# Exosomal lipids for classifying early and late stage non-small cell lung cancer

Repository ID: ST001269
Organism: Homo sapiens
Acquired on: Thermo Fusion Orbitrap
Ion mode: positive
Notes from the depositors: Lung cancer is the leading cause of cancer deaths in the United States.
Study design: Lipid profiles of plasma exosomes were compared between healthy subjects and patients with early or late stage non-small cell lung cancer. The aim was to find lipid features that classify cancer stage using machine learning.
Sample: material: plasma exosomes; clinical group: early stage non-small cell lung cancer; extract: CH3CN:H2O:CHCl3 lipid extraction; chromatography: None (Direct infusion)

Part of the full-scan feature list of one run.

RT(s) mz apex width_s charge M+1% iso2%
53 881.756 1.5e5 22 - - -
58 744.554 4.0e4 22 - - -
58 766.574 3.8e4 32 - - -
63 445.288 4.1e4 70 - - -
69 824.770 1.2e5 32 - - -
69 641.512 3.8e4 48 - - -
74 668.870 4.3e4 32 - - -
79 845.742 4.3e4 54 - - -
85 358.308 3.6e4 48 - - -
96 874.786 6.2e5 59 - - -
101 274.274 3.7e4 59 - - -
106 895.715 3.8e4 70 - - -
106 645.579 3.4e4 65 - - -
112 881.757 1.6e5 65 - - -
112 372.347 4.8e4 97 - - -
117 503.325 1.3e5 43 - - -
117 701.642 4.0e4 86 - - -
123 822.482 3.9e4 65 - - -
128 874.786 6.8e5 22 - - -
128 278.186 3.3e4 48 - - -
133 284.331 4.5e4 129 - - -
133 669.659 4.3e4 59 - - -
133 322.212 3.8e4 54 - - -
139 503.324 1.2e5 22 - - -
139 759.588 5.4e4 43 - - -
139 524.371 3.4e4 75 - - -
155 318.218 4.3e4 97 - - -
155 651.866 3.5e4 43 - - -
160 739.651 4.0e4 59 - - -
160 594.601 3.8e4 48 - - -
160 377.266 3.7e4 38 - - -
171 173.449 1.4e5 32 - - -
171 499.305 4.4e4 172 - - -
176 874.786 7.3e5 48 - - -
176 900.801 3.4e5 108 - - -
182 274.274 4.6e4 22 - - -
182 883.773 3.9e4 48 - - -
187 559.517 4.5e4 38 - - -
193 874.786 7.6e5 32 - - -
193 881.757 1.8e5 102 - - -
193 503.325 1.6e5 54 - - -
193 271.319 5.9e4 248 - - -
193 1022.770 5.7e4 59 - - -
193 781.555 5.5e4 102 - - -
193 532.411 5.4e4 97 - - -
193 512.504 5.2e4 124 - - -
193 372.347 4.4e4 22 - - -
193 825.694 4.0e4 27 - - -
198 318.219 4.9e4 54 - - -
203 810.755 3.9e4 48 - - -
214 273.189 3.7e4 43 - - -
220 641.149 4.6e4 43 - - -
225 609.477 7.1e4 81 - - -
225 367.196 7.0e4 92 - - -
225 328.205 6.6e4 151 - - -
225 494.405 5.7e4 172 - - -
225 609.389 5.6e4 221 - - -
225 670.510 5.2e4 48 - - -
225 607.549 4.9e4 70 - - -
230 548.504 9.6e5 102 1 38 -
230 874.786 7.9e5 22 - - -
230 850.786 3.5e5 194 - - -
230 740.552 7.4e4 140 - - -
230 653.503 5.8e4 92 - - -
230 473.279 5.5e4 355 - - -
236 900.801 3.9e5 59 - - -
236 570.458 6.2e4 124 - - -
236 433.331 5.4e4 129 - - -
236 585.449 5.3e4 97 - - -
236 904.745 5.1e4 183 - - -
236 411.223 4.9e4 48 - - -
236 521.424 4.2e4 32 - - -
241 565.450 6.3e4 102 - - -
241 1196.824 6.1e4 140 - - -
241 788.537 6.0e4 258 - - -
241 649.384 5.0e4 118 - - -
241 697.529 4.9e4 32 - - -
241 539.162 4.6e4 172 - - -
241 815.700 4.6e4 97 - - -
246 874.786 7.2e5 38 - - -
246 553.459 2.2e5 92 1 47 -
246 550.511 7.5e4 102 - - -
246 611.501 7.3e4 151 - - -
246 372.231 5.1e4 43 - - -
246 568.406 4.5e4 59 - - -
252 284.295 6.0e4 124 - - -
252 255.123 4.8e4 81 - - -
252 759.587 4.7e4 135 - - -
257 900.802 3.7e5 237 - - -
257 626.484 7.2e4 140 - - -
257 1000.788 6.9e4 388 - - -
257 459.280 5.7e4 48 - - -
257 489.394 5.5e4 86 - - -
257 354.337 5.4e4 102 - - -
257 233.154 5.3e4 102 - - -
257 475.415 5.0e4 75 - - -
263 641.512 5.0e4 366 - - -
268 227.128 5.9e4 135 - - -
268 263.164 5.8e4 59 - - -
268 760.218 5.4e4 54 - - -
268 654.515 5.4e4 65 - - -
268 835.757 5.0e4 38 - - -
268 566.463 4.6e4 59 - - -
273 333.204 8.2e4 178 - - -
273 606.370 5.3e4 145 - - -
273 305.288 5.2e4 81 - - -
273 205.159 4.9e4 205 - - -
273 243.183 4.7e4 38 - - -
279 881.757 1.6e5 54 - - -
279 173.449 1.1e5 65 - - -
279 313.201 7.1e4 118 - - -
279 533.457 7.0e4 296 - - -
279 275.162 6.3e4 253 - - -
279 267.195 5.9e4 280 - - -
279 211.133 5.0e4 75 - - -
279 210.121 5.0e4 27 - - -
279 565.502 4.9e4 70 - - -
279 281.211 4.9e4 43 - - -
279 283.263 4.8e4 59 - - -
279 641.149 4.7e4 75 - - -
279 273.189 4.6e4 65 - - -
284 692.480 6.5e4 215 - - -
284 309.279 6.1e4 92 - - -
284 197.117 4.5e4 48 - - -
284 185.117 4.2e4 43 - - -
290 612.556 4.9e4 59 - - -
290 583.879 4.7e4 65 - - -
290 563.467 4.6e4 70 - - -
290 354.337 4.5e4 113 - - -
295 200.126 6.8e4 75 - - -
295 295.190 6.8e4 237 - - -
295 286.201 5.1e4 124 - - -
295 294.240 4.7e4 92 - - -
295 329.243 4.1e4 38 - - -
300 311.222 4.5e4 59 - - -
300 377.266 4.4e4 43 - - -
300 298.274 4.1e4 48 - - -
306 379.282 5.6e4 178 - - -
306 698.255 4.3e4 54 - - -
316 832.241 5.1e4 118 - - -
322 569.385 4.9e4 48 - - -
322 768.590 4.9e4 38 - - -
322 490.870 4.3e4 38 - - -
322 540.535 4.1e4 48 - - -
327 881.757 1.5e5 48 - - -
327 268.191 5.9e4 285 - - -
327 499.305 5.1e4 54 - - -
327 806.508 4.7e4 43 - - -
327 318.218 4.2e4 140 - - -
327 226.180 4.0e4 59 - - -
333 1001.791 4.9e4 59 - - -
333 459.280 4.6e4 32 - - -
333 284.331 4.5e4 32 - - -
333 255.123 4.4e4 75 - - -
333 291.145 4.3e4 54 - - -
333 568.406 4.3e4 38 - - -
333 641.606 4.2e4 54 - - -
333 328.357 4.2e4 22 - - -
333 610.540 4.0e4 108 - - -
343 760.219 5.1e4 32 - - -
343 565.450 4.7e4 38 - - -
349 824.770 1.3e5 258 - - -
349 926.817 5.0e4 86 - - -
349 512.504 4.8e4 38 - - -
349 610.489 4.4e4 43 - - -
349 565.502 4.3e4 32 - - -
349 649.384 4.3e4 59 - - -
349 200.201 4.3e4 54 - - -
349 1022.770 4.3e4 54 - - -
349 413.266 4.0e4 43 - - -
354 881.757 1.7e5 75 - - -
354 503.324 1.1e5 27 - - -
354 416.215 6.2e4 194 - - -
354 862.786 4.8e4 43 - - -
354 776.599 4.8e4 65 - - -
354 410.472 4.5e4 178 - - -
354 1196.824 4.5e4 32 - - -
354 504.280 4.5e4 43 - - -
354 376.319 4.0e4 27 - - -
354 532.411 3.8e4 70 - - -
360 853.805 4.6e4 108 - - -
360 211.096 3.7e4 48 - - -
370 256.162 4.3e4 59 - - -
376 490.869 5.0e4 48 - - -
376 377.266 4.3e4 54 - - -
381 356.069 3.6e4 38 - - -
392 835.758 4.1e4 43 - - -
397 328.357 5.3e4 70 - - -
397 313.201 4.5e4 38 - - -
397 563.467 4.4e4 65 - - -
403 262.188 5.9e4 285 - - -
403 465.143 5.5e4 285 - - -
408 489.394 5.0e4 48 - - -
419 806.508 4.7e4 167 - - -
424 850.786 3.7e5 92 - - -
424 503.324 1.1e5 81 - - -
424 413.266 4.4e4 38 - - -
424 767.535 4.2e4 38 - - -
430 558.857 8.2e4 108 - - -
430 664.887 5.2e4 70 - - -
